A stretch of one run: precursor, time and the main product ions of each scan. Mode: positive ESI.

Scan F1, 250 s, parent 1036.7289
main peaks at m/z 530.3593, 531.3622.
other peaks at m/z 507.3793, 508.3842, 512.3489, 532.3655.

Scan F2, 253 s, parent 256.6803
main peaks at m/z 110.0710, 156.0774.
other peaks at m/z 79.0514, 81.0662, 83.0837, 91.0529, 93.0422, 93.0689, 95.0606, 95.0848, 107.0836, 109.0621, 109.1002, 119.0847, 121.1007, 133.1000, 135.1177, 143.0883, 145.1004, 146.1079, 147.1172, 150.1348, 157.0793, 161.1331, 175.1502, 197.1425, 229.1642, 238.1192.

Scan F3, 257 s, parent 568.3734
main peaks at m/z 549.4014, 550.4042.
other peaks at m/z 179.0929, 197.1037, 511.3561, 512.3388, 527.3156, 545.3309, 551.4150, 552.3157, 553.3702, 554.3671, 561.3860, 565.3816, 568.3751.

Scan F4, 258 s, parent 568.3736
main peaks at m/z 549.4020, 550.4066, 553.3749.
other peaks at m/z 137.0656, 175.1206, 179.0920, 197.1048, 397.2760, 498.3612, 511.3500, 512.3525, 527.3211, 528.3228, 529.3859, 545.3257, 551.4039, 552.4139, 554.3647, 555.3585, 561.3700, 568.3773.

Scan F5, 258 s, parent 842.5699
main peaks at m/z 549.4031, 550.4061, 571.3882.
other peaks at m/z 210.0848, 551.4055, 552.3996, 572.3854, 573.3873, 587.3526, 593.3685, 644.0139.

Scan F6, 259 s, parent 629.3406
main peaks at m/z 593.3659, 594.3701.
other peaks at m/z 145.0496, 168.0613, 214.9047, 279.1681, 327.0542, 345.1806, 358.2039, 369.0506, 399.2403, 443.2225, 475.2275, 531.3814, 545.3235, 549.3909, 551.3347, 555.2412, 571.3510, 571.3849, 574.3391, 575.3425, 587.3551, 588.3514, 595.3763, 606.3113, 614.4116, 627.3616.

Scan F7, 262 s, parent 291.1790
main peaks at m/z 255.1586, 264.1628, 273.1717.
other peaks at m/z 79.0539, 86.0975, 95.0827, 119.0839, 146.0637, 171.0494, 177.0540, 189.0916, 189.1095, 190.0998, 209.1015, 209.1201, 210.1126, 213.1234, 216.1163, 223.1240, 230.1308, 240.1545, 241.1602, 259.1794, 275.1696, 282.1744, 285.1786, 289.1823, 291.1756.

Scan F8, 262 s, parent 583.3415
main peaks at m/z 209.0620, 545.3298, 546.3318, 547.3106, 548.3227.
other peaks at m/z 120.0114, 152.0753, 175.1175, 203.9661, 211.1501, 215.1794, 321.2530, 322.2699, 337.2029, 339.2722, 355.1978, 358.8546, 394.1911, 510.1802, 527.3302, 529.3539, 545.8251, 549.3182, 550.3406, 551.3394, 563.3267, 564.3408, 565.3154.

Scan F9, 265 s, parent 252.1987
main peaks at m/z 84.0787.
other peaks at m/z 81.0673, 83.0843, 85.0824, 92.0771, 93.0672, 95.0837, 107.0841, 109.1013, 119.0853, 121.1015, 130.0866, 131.0894, 133.1020, 135.1195, 147.1153, 159.1201, 161.1341, 173.1328, 175.1511, 185.1328, 187.1492, 189.1293, 201.1643, 211.1539, 215.1811, 229.1602, 229.1942.

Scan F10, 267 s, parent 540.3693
main peaks at m/z 170.0938, 526.3643.
other peaks at m/z 84.0793, 110.0710, 121.1032, 187.1535, 339.2721, 448.3397, 466.3424, 480.3577, 482.3703, 485.3717, 486.3823, 487.9106, 494.3395, 498.3543, 499.3601, 503.3821, 508.3557, 512.3506, 521.3967, 527.3616.

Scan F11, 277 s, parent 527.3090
main peaks at m/z 110.0707, 156.0783, 494.3400, 512.3487, 527.3065.
other peaks at m/z 80.9474, 132.0029, 155.0419, 157.0806, 177.1689, 197.1148, 224.1537, 227.1796, 321.2635, 431.0605, 438.2646, 448.3345, 449.3376, 452.9741, 466.3651, 492.6506, 495.3505, 510.1901, 510.2852, 511.2823, 513.3574, 524.3056, 525.3090.

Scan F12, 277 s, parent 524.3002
main peaks at m/z 84.0794, 485.3762, 486.3767, 503.3843, 504.3891, 521.3980.
other peaks at m/z 95.0854, 129.0998, 130.0872, 132.0044, 147.1134, 148.1167, 161.1348, 203.1412, 215.1815, 217.1922, 225.1671, 229.1616, 321.2590, 339.2707, 422.3448, 423.3475, 487.3829, 509.3040, 510.2826, 511.2772, 522.3964, 524.2960.

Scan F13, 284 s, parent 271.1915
main peaks at m/z 82.9410, 84.9574, 88.0755, 96.0862, 102.0906, 106.0853, 109.0591, 115.9787, 141.0938, 145.0998, 152.9037, 157.1041, 158.0162, 173.1342, 177.0808, 182.0972, 188.1024, 197.0948, 210.9853, 214.9380, 233.0739, 243.0551, 248.0855, 256.1660, 256.2704.

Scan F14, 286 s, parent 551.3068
main peaks at m/z 549.4019, 551.3051.
other peaks at m/z 113.0696, 115.0884, 121.1039, 158.0930, 159.0770, 175.1217, 211.1508, 215.1775, 241.1945, 295.2404, 321.2598, 322.2634, 337.2696, 338.2544, 339.2694, 471.3663, 495.3155, 496.3419, 497.3400, 498.3454, 531.3920, 549.2931.

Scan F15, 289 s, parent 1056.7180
main peaks at m/z 550.3857, 551.3888.
other peaks at m/z 471.3598, 472.3629, 489.3692, 497.3384, 498.3415, 514.3646, 515.3513, 516.3538, 532.3752, 533.3766, 552.3917.

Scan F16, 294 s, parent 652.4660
main peaks at m/z 594.3508, 652.4677.
other peaks at m/z 118.0853, 123.0444, 173.1288, 177.1669, 189.1660, 251.1311, 267.1339, 269.1293, 285.1346, 321.2542, 335.0879, 339.2721, 352.9503, 485.3412, 515.3222, 529.3225, 536.3297, 545.2905, 559.3116, 560.2962, 584.2903, 586.3095, 595.3463, 605.3431, 617.2592, 629.3288.

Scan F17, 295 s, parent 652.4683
main peaks at m/z 594.3433, 617.2639, 652.4682.
other peaks at m/z 95.0468, 177.0906, 180.0374, 282.1235, 288.0765, 295.2344, 297.1444, 364.6573, 367.1385, 448.2795, 456.3630, 485.3410, 504.3766, 513.3101, 531.3062, 559.3074, 581.2824, 592.3661, 595.3483, 596.3544, 599.3005, 618.2825, 619.2616, 649.3492, 650.4373.

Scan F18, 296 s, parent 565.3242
main peaks at m/z 562.3204, 565.3231.
other peaks at m/z 129.1029, 135.0862, 154.0978, 171.0092, 173.0960, 175.1481, 255.1337, 321.2559, 323.2677, 339.2689, 357.2832, 397.2727, 454.3300, 483.7220, 485.3708, 497.3214, 497.9326, 498.3195, 499.3251, 511.3530, 526.3238, 530.2986, 543.3498, 544.2986, 563.3218, 563.4224.

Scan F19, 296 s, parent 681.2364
main peaks at m/z 565.3232.
other peaks at m/z 89.0557, 161.0191, 217.1554, 235.1123, 270.9746, 284.1658, 292.8436, 312.1935, 361.1970, 381.1863, 447.2330, 475.9893, 486.3738, 489.3760, 494.3286, 514.2401, 544.3569, 552.3011, 566.3278, 594.3471, 618.2620, 621.2473, 622.0187, 623.2988, 628.3181, 646.2964, 661.2625.

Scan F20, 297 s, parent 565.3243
main peaks at m/z 565.3235.
other peaks at m/z 85.0640, 128.9537, 147.1137, 156.9486, 173.0902, 174.0917, 189.1231, 191.1019, 215.1727, 233.1436, 321.2613, 322.2692, 339.2709, 485.3685, 497.3389, 498.3188, 503.3417, 506.3394, 511.3533, 512.3535, 528.3859, 529.3148, 530.3874, 544.3203, 562.3193, 563.3255, 563.4169.

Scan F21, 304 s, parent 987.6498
main peaks at m/z 444.3127, 445.3158, 462.3230, 472.3069, 490.3177.
other peaks at m/z 106.0491, 134.0447, 215.1827, 321.2602, 339.2721, 340.2754, 446.3213, 463.3246, 464.3302, 473.3110, 474.3137, 480.3325, 481.3362, 491.3210, 492.3243, 502.3145, 503.3180, 504.3224, 508.3289, 509.3296.

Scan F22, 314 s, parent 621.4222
main peaks at m/z 477.9912, 531.3920, 532.3940, 540.0069, 621.4217.
other peaks at m/z 125.9916, 175.1225, 289.9440, 290.9304, 291.9383, 311.9525, 329.9613, 331.9557, 339.2717, 351.9629, 373.9624, 393.9729, 413.9766, 415.9747, 455.9889, 457.9911, 475.9916, 496.3574, 513.3804, 533.3970, 541.0090, 558.0178, 559.0189.

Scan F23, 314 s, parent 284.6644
main peaks at m/z 81.0666, 85.0653, 93.0681, 94.0794, 95.0821, 105.0714, 107.0843, 113.0597, 123.1168, 159.1218, 214.1504, 223.1498, 227.1264, 232.1525, 236.1568, 245.1437, 249.1440, 254.1439, 258.1479.

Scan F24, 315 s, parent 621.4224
main peaks at m/z 531.3914, 532.3954, 540.0059, 621.4232.
other peaks at m/z 158.0945, 175.1212, 287.9475, 289.9459, 290.9334, 291.9425, 331.9594, 339.2732, 351.9599, 393.9711, 413.9790, 415.9781, 455.9850, 457.9847, 475.9955, 476.9998, 477.9901, 496.3561, 513.3831, 514.3862, 533.3950, 541.0085, 558.0150, 559.0174.

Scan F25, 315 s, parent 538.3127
main peaks at m/z 538.3138.
other peaks at m/z 104.0550, 105.0705, 107.0812, 121.1034, 124.1128, 147.1157, 156.0764, 165.0560, 166.0530, 175.1195, 197.0757, 217.1944, 227.1407, 229.1541, 256.1019, 306.1043, 337.2523, 339.1425, 419.2074, 458.3051, 476.2753, 477.2847, 478.2948, 494.2865, 495.2926, 496.2962, 504.3136.

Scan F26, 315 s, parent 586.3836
main peaks at m/z 586.3811.
other peaks at m/z 97.0644, 120.0752, 121.0260, 127.0854, 213.1680, 229.1303, 237.1124, 265.0983, 275.1454, 326.1744, 341.1591, 410.1814, 450.2103, 453.3409, 455.2016, 468.2097, 469.2338, 485.2315, 486.2325, 487.2307, 488.2597, 504.2537, 506.2717, 524.3037, 525.2921, 530.0663, 546.2370.

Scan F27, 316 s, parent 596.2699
main peaks at m/z 538.3138, 539.3180, 594.3365.
other peaks at m/z 119.0827, 128.9523, 158.0557, 182.0922, 220.0605, 228.0948, 337.2470, 428.3109, 476.2812, 477.2361, 477.2872, 489.2718, 494.2863, 495.2970, 514.3608, 529.2506, 537.5378, 540.3134, 552.2189, 564.3566, 568.3022, 572.2782, 592.3162, 592.7723, 596.2693.

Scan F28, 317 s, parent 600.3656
main peaks at m/z 228.1000, 538.3115, 539.3174, 564.3405, 565.3473.
other peaks at m/z 110.0723, 117.0724, 156.0788, 182.0932, 183.1084, 200.0665, 229.1033, 230.1109, 281.2223, 337.2530, 391.6899, 451.2010, 481.3467, 494.3016, 494.3406, 510.2927, 528.2672, 536.3607, 540.3338, 582.3501, 583.3491, 597.3528, 600.3662.

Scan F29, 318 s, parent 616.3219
main peaks at m/z 616.3221.
other peaks at m/z 128.0707, 158.9680, 194.1171, 247.1338, 290.9286, 371.9680, 373.9459, 391.9741, 393.9732, 394.0171, 413.9796, 415.9722, 455.9925, 475.9938, 477.9874, 478.9863, 495.3991, 531.3929, 540.0029, 558.0150, 577.3699, 578.3617, 579.3785, 595.3842, 613.4001, 614.3404, 614.3792.

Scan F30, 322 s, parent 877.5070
main peaks at m/z 536.3375, 537.3409, 554.3481, 594.3394.
other peaks at m/z 129.1060, 198.0783, 199.0763, 307.1813, 321.2548, 339.2711, 511.3711, 538.3502, 555.3495, 572.3571, 573.3582, 574.3725, 592.3326, 595.3441, 596.3527, 610.3048, 611.3094, 612.3116, 614.3066, 616.6637, 628.3150, 832.2308.

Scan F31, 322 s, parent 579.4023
main peaks at m/z 133.0990, 198.0757, 471.3621, 472.3643, 576.3245, 579.4068.
other peaks at m/z 115.0849, 116.0699, 137.0956, 147.1127, 149.1363, 153.0749, 178.1649, 215.1450, 215.1840, 239.1806, 243.2134, 307.3566, 322.2658, 339.2660, 408.3269, 409.3378, 473.3641, 540.3507, 560.3090, 561.3824, 576.2487, 577.3394.

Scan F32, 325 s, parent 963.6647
main peaks at m/z 536.3390, 537.3406, 554.3478, 572.3574.
other peaks at m/z 187.0126, 198.0784, 199.0843, 321.2646, 339.2708, 340.2751, 356.2943, 414.2986, 538.3401, 555.3508, 573.3623, 574.3652, 576.3302.

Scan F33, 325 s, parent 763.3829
main peaks at m/z 339.2711, 343.0975, 389.1021, 727.3618.
other peaks at m/z 121.1008, 149.1335, 203.1463, 208.0449, 215.1834, 225.1638, 229.1608, 237.0244, 254.0513, 257.1906, 297.0589, 297.2247, 321.2603, 340.2753, 343.0624, 344.1000, 390.1083, 391.1017, 681.3373, 682.3582, 709.3559, 728.3689, 729.3663, 745.3726.

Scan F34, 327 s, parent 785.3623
main peaks at m/z 785.3650.
other peaks at m/z 107.0894, 142.0767, 324.0485, 339.2812, 356.2988, 357.3037, 365.0867, 380.9650, 386.2364, 392.3163, 395.2074, 397.2684, 407.1136, 472.2487, 522.7662, 594.3346, 616.3239, 632.2874, 668.3323, 690.2344, 695.1284, 696.2366, 741.3382, 741.9518, 767.3785, 768.3655, 782.5687.

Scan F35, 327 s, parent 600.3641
main peaks at m/z 110.0700, 156.0781, 182.0945, 228.1009.
other peaks at m/z 138.1051, 181.0815, 183.0960, 184.1122, 185.1335, 199.1534, 201.1727, 209.1316, 229.1008, 337.2549, 338.2544, 339.2701, 414.2953, 466.3480, 494.3348, 509.2905, 513.3668, 564.3372, 566.3495, 582.3576, 584.3668, 585.3612, 597.3481, 600.3639.

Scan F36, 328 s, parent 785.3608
main peaks at m/z 785.3605.
other peaks at m/z 112.0828, 215.1417, 232.0662, 240.9595, 251.1147, 293.0602, 335.0822, 356.2938, 365.0766, 397.2699, 398.2904, 399.2725, 411.0952, 414.2976, 428.3131, 485.3150, 486.3267, 487.3170, 508.3155, 586.2087, 588.9059, 595.3572, 667.3341, 668.3304, 739.3426, 767.3501, 778.1689.

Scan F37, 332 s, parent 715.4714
main peaks at m/z 428.3158, 502.2861, 715.4671.
other peaks at m/z 239.1808, 253.1498, 318.2164, 332.2240, 339.2695, 340.2726, 346.2632, 425.6875, 429.3154, 446.3311, 447.3260, 465.3390, 483.8244, 486.3267, 487.3314, 503.2931, 508.3008, 509.0631, 519.2552, 520.2972, 542.1685, 600.3226, 631.2604, 644.2676, 698.4393.

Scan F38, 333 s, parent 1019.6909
main peaks at m/z 428.3181, 520.3435, 521.3458, 538.3530, 556.3633.
other peaks at m/z 182.0829, 183.0861, 215.1801, 264.1268, 321.2594, 339.2718, 340.2776, 429.3189, 430.3236, 446.3303, 447.3288, 464.3377, 465.3431, 522.3466, 539.3568, 557.3665.

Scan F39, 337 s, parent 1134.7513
main peaks at m/z 543.3799, 561.3897, 578.3459, 579.3484, 579.3997.
other peaks at m/z 497.3387, 498.3427, 544.3822, 545.3878, 562.3943, 563.3951, 580.3528, 580.4030, 581.4058.

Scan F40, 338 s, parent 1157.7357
main peaks at m/z 601.3819, 602.3815, 603.3835.
other peaks at m/z 543.3823, 561.3914, 562.3928, 566.3605, 579.4011, 580.4027, 584.3702, 585.3730, 604.3875.

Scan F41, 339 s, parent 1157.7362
main peaks at m/z 601.3820, 602.3807, 603.3817.
other peaks at m/z 228.0995, 497.3377, 543.3807, 544.3800, 561.3912, 562.3934, 566.3633, 579.4003, 580.4023, 584.3702, 585.3735, 604.3857.

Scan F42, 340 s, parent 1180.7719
main peaks at m/z 601.3821, 602.3815, 603.3837.
other peaks at m/z 584.3698, 585.3729, 604.3857, 623.3627, 624.3636, 625.3659.

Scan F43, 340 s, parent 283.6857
main peaks at m/z 95.0851, 109.1014, 110.0712, 119.0845, 138.1029, 149.1335, 156.0786, 182.0941, 184.1097, 228.1022.
other peaks at m/z 83.0830, 91.0521, 93.0693, 105.0673, 139.1068, 146.1099, 147.1173, 157.0811, 157.1038, 159.1197, 160.1246, 161.1328, 163.1484, 229.0994, 231.1763, 243.1743, 266.1540, 280.1663.

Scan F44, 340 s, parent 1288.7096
main peaks at m/z 601.3828, 602.3806, 603.3838, 709.3152, 710.3165.
other peaks at m/z 584.3684, 604.3842, 711.3161, 712.3159, 731.2980.

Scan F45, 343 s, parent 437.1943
main peaks at m/z 437.1942.
other peaks at m/z 91.0530, 107.0853, 117.0574, 156.9625, 157.1113, 159.1226, 187.1465, 296.1551, 305.2130, 325.0141, 347.1170, 359.0964, 367.1640, 374.9739, 420.3410.

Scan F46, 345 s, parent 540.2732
main peaks at m/z 540.2720.
other peaks at m/z 80.9437, 102.0549, 105.0724, 133.0974, 135.1171, 136.0755, 147.1201, 148.9610, 157.1077, 161.1364, 164.0506, 165.0625, 166.0568, 182.0820, 187.1472, 211.1511, 229.1627, 239.1782, 297.2625, 321.2516, 337.2577, 339.2869, 433.2799, 440.3116, 441.3188, 522.2650, 526.3354.

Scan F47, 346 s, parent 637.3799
main peaks at m/z 591.3381, 637.3793.
other peaks at m/z 120.0648, 132.0385, 173.0649, 229.1531, 339.2723, 340.2725, 363.2276, 363.2628, 365.1561, 385.3311, 397.2851, 403.2415, 471.3716, 486.3202, 498.3693, 499.3533, 518.2965, 537.3547, 538.3668, 547.3574, 563.3553, 565.3732, 574.3252, 575.4172, 592.3437, 601.3525.

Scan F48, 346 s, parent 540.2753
main peaks at m/z 540.2717.
other peaks at m/z 78.9566, 81.0687, 82.9417, 84.0764, 114.0533, 120.0866, 128.9551, 133.1014, 136.0751, 166.0573, 168.9315, 172.0384, 187.1514, 211.1492, 245.1481, 267.1197, 286.1463, 297.2144, 321.2680, 339.2752, 358.1949, 395.2549, 440.3081, 504.3127, 521.3499, 522.2712, 526.2988.

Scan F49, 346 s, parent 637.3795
main peaks at m/z 637.3799.
other peaks at m/z 86.0971, 102.0576, 130.0491, 136.1253, 205.1893, 321.2615, 424.3545, 438.2879, 441.3156, 458.3290, 470.3625, 486.3302, 486.3614, 498.3628, 499.3668, 530.3110, 537.3726, 538.3752, 548.3368, 563.3494, 566.2964, 591.3381, 592.2820, 592.3458, 593.3431, 594.3551, 601.3625.

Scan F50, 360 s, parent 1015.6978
main peaks at m/z 454.3329, 456.3488, 472.3437, 488.3214, 489.3241, 490.3523, 506.3305.
other peaks at m/z 116.0711, 118.0861, 150.0593, 215.1848, 321.2606, 339.2704, 340.2729, 455.3365, 457.3522, 458.3544, 473.3463, 474.3573, 475.3625, 491.3560, 492.3676, 493.3727, 507.3350, 508.3316, 524.3403, 525.3471, 526.3464.

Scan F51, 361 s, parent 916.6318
main peaks at m/z 488.3204, 489.3232, 506.3305.
other peaks at m/z 150.0589, 321.2603, 339.2693, 340.2726, 490.3227, 507.3342, 508.3338, 524.3403, 525.3440, 526.3434.

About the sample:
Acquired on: maXis
Method: maXis Q-ToF LC-MS/MS
Run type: standard
Material: synthetic conjugated bile acid mixture (bile acids CA, CDCA, DCA, HDCA, UDCA, muricholic acids with amino acids)
Title: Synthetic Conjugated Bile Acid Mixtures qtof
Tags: bile acids, synthesis, standards
MassIVE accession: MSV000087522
